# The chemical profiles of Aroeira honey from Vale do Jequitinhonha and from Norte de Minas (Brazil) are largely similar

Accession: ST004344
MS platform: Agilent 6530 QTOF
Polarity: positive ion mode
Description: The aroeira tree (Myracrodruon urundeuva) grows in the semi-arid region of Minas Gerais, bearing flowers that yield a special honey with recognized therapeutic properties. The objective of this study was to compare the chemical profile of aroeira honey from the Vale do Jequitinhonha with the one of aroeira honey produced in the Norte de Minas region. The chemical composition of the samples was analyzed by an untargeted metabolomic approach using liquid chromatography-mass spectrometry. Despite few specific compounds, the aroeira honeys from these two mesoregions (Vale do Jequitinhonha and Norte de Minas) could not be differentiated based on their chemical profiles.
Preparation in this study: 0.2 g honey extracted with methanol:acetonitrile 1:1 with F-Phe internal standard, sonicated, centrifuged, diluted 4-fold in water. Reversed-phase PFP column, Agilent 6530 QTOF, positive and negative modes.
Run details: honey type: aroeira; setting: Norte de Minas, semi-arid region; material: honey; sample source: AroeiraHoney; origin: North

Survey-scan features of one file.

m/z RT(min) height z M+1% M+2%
174.091 11.45 1.5e3 - - -
105.034 11.45 1.3e3 - - -
313.174 11.45 1.2e3 - - -
305.096 11.45 1.0e3 - - -
139.076 11.45 1.0e3 - - -
261.041 11.45 9.2e2 - - -
287.147 11.47 1.2e3 - - -
349.183 11.47 9.0e2 - - -
201.123 11.47 1.4e3 - - -
270.089 11.47 1.3e3 - - -
352.101 11.47 1.2e3 - - -
114.094 11.47 8.6e2 - - -
153.139 11.47 8.5e2 - - -
144.044 11.48 1.6e3 - - -
230.012 11.48 1.5e3 - - -
317.189 11.48 1.0e3 - - -
109.074 11.49 1.2e3 - - -
317.194 11.49 8.7e2 - - -
283.146 11.50 1.4e3 - - -
350.101 11.50 1.3e3 - - -
313.181 11.50 1.2e3 - - -
261.126 11.50 1.1e3 - - -
405.204 11.50 1.1e3 - - -
163.118 11.50 9.5e2 - - -
104.107 11.50 9.1e2 - - -
223.062 11.50 8.7e2 - - -
102.128 11.51 2.4e3 - - -
111.089 11.51 1.2e3 - - -
114.091 11.51 1.2e3 - - -
133.050 11.51 1.1e3 - - -
172.039 11.52 1.7e3 - - -
309.126 11.52 1.4e3 - - -
130.067 11.52 1.0e3 - - -
122.059 11.52 9.3e2 - - -
377.150 11.52 1.8e3 - - -
270.118 11.52 1.4e3 - - -
136.076 11.52 1.3e3 - - -
317.122 11.52 1.1e3 - - -
152.903 11.52 1.1e3 - - -
267.121 11.53 2.8e3 - - -
384.202 11.53 2.3e3 2 44 -
235.095 11.53 2.3e3 - - -
414.271 11.53 1.8e3 - - -
149.096 11.53 1.4e3 - - -
121.100 11.53 1.3e3 - - -
123.117 11.53 1.1e3 - - -
392.188 11.53 1.0e3 - - -
745.415 11.53 1.0e3 - - -
307.002 11.53 1.0e3 - - -
349.180 11.53 9.3e2 - - -
355.173 11.53 9.1e2 - - -
223.094 11.53 9.0e2 - - -
217.050 11.53 8.8e2 - - -
281.047 11.53 8.8e2 - - -
405.171 11.53 8.6e2 - - -
268.132 11.54 3.5e3 - - -
331.107 11.54 3.0e3 - - -
410.175 11.54 1.3e3 - - -
253.108 11.54 1.2e3 - - -
143.063 11.54 1.2e3 - - -
436.184 11.54 9.1e2 - - -
171.149 11.55 2.9e3 - - -
315.156 11.55 2.8e3 - - -
153.023 11.55 2.0e3 - - -
253.139 11.55 1.7e3 - - -
259.122 11.55 1.4e3 - - -
489.235 11.55 1.3e3 - - -
269.134 11.55 1.3e3 - - -
513.143 11.55 1.3e3 - - -
389.115 11.55 1.2e3 - - -
351.139 11.55 1.2e3 - - -
336.113 11.55 1.0e3 - - -
311.010 11.55 1.0e3 - - -
316.957 11.55 1.0e3 - - -
307.116 11.55 9.1e2 - - -
147.045 11.55 9.0e2 - - -
239.125 11.55 8.9e2 - - -
286.097 11.55 8.7e2 - - -
329.172 11.56 3.1e3 - - -
171.100 11.56 2.7e3 - - -
153.091 11.56 2.3e3 - - -
252.108 11.56 1.7e3 - - -
231.053 11.56 1.7e3 - - -
157.123 11.56 1.6e3 - - -
443.161 11.56 1.2e3 - - -
316.163 11.56 1.1e3 - - -
239.089 11.56 1.1e3 - - -
325.037 11.57 2.4e3 - - -
387.192 11.57 2.2e3 - - -
453.114 11.57 2.1e3 - - -
419.156 11.57 1.5e3 - - -
465.147 11.57 1.5e3 - - -
469.085 11.57 1.5e3 - - -
122.130 11.57 1.4e3 - - -
210.051 11.57 1.3e3 - - -
194.074 11.57 1.2e3 - - -
481.110 11.57 1.1e3 - - -
352.101 11.57 1.1e3 - - -
641.219 11.57 1.1e3 - - -
284.056 11.57 1.1e3 - - -
389.184 11.57 1.1e3 - - -
279.008 11.57 1.0e3 - - -
437.196 11.57 9.9e2 - - -
347.020 11.57 8.9e2 - - -
693.320 11.57 8.6e2 - - -
299.159 11.57 8.5e2 - - -
122.054 11.57 8.5e2 - - -
257.136 11.58 2.7e3 - - -
135.080 11.58 2.3e3 - - -
393.297 11.58 2.2e3 - - -
407.125 11.58 2.1e3 - - -
459.128 11.58 2.0e3 - - -
609.262 11.58 2.0e3 1 50 47
213.079 11.58 1.8e3 - - -
109.075 11.58 1.7e3 - - -
150.127 11.58 1.6e3 - - -
317.117 11.58 1.3e3 - - -
261.128 11.58 1.0e3 - - -
441.297 11.58 1.0e3 - - -
279.084 11.58 9.6e2 - - -
419.194 11.58 9.1e2 - - -
297.240 11.58 2.1e3 - - -
505.213 11.58 2.1e3 - - -
365.110 11.58 1.7e3 - - -
265.103 11.58 1.1e3 - - -
161.061 11.58 1.0e3 - - -
293.132 11.58 9.9e2 - - -
383.148 11.58 9.8e2 - - -
164.928 11.58 8.7e2 - - -
277.100 11.59 1.1e3 - - -
254.105 11.59 1.1e3 - - -
251.125 11.59 9.8e2 - - -
641.333 11.60 2.4e3 1 42 -
373.186 11.60 1.6e3 - - -
281.137 11.60 8.7e2 - - -
269.102 11.61 1.6e3 - - -
477.822 11.61 1.1e3 - - -
137.059 11.61 1.1e3 - - -
478.171 11.61 1.1e3 - - -
110.070 11.61 1.1e3 - - -
111.009 11.61 8.7e2 - - -
229.142 11.62 2.4e3 - - -
149.060 11.62 1.8e3 - - -
303.149 11.62 1.5e3 - - -
135.116 11.62 9.6e2 - - -
311.111 11.63 1.2e3 - - -
162.112 11.63 1.0e3 - - -
269.097 11.63 1.5e3 - - -
385.153 11.63 1.1e3 - - -
152.017 11.63 1.0e3 - - -
120.954 11.63 9.0e2 - - -
223.130 11.64 3.2e3 - - -
293.128 11.64 2.2e3 - - -
195.094 11.64 1.7e3 - - -
273.100 11.64 1.2e3 - - -
151.111 11.64 9.9e2 - - -
295.163 11.64 9.6e2 - - -
532.298 11.65 1.9e3 - - -
191.105 11.65 1.7e3 - - -
137.097 11.65 1.2e3 - - -
237.107 11.65 1.1e3 - - -
383.188 11.65 9.4e2 - - -
209.112 11.65 9.1e2 - - -
261.103 11.66 2.0e3 - - -
243.119 11.66 1.9e3 - - -
245.078 11.66 1.4e3 - - -
414.267 11.66 1.3e3 - - -
133.063 11.66 1.2e3 - - -
144.100 11.66 1.1e3 - - -
391.284 11.66 9.1e2 - - -
124.111 11.66 8.7e2 - - -
110.073 11.66 8.6e2 - - -
181.054 11.67 2.1e3 - - -
119.086 11.67 1.3e3 - - -
281.134 11.67 1.1e3 - - -
255.170 11.67 8.9e2 - - -
153.138 11.67 8.6e2 - - -
217.080 11.68 1.7e3 - - -
303.148 11.68 1.5e3 - - -
261.044 11.68 1.1e3 - - -
280.151 11.68 1.1e3 - - -
287.147 11.68 1.1e3 - - -
126.967 11.68 1.0e3 - - -
194.119 11.68 9.0e2 - - -
318.121 11.68 8.7e2 - - -
128.143 11.68 8.6e2 - - -
384.191 11.68 8.5e2 - - -
243.122 11.69 2.4e3 - - -
277.134 11.69 2.4e3 - - -
348.122 11.69 1.8e3 - - -
201.123 11.69 1.5e3 - - -
289.131 11.69 1.1e3 - - -
353.167 11.69 9.7e2 - - -
177.057 11.69 9.1e2 - - -
233.136 11.69 8.8e2 - - -
406.216 11.69 3.1e3 2 43 -
373.182 11.69 1.8e3 - - -
273.170 11.69 1.7e3 - - -
410.149 11.69 1.2e3 - - -
433.191 11.69 1.1e3 - - -
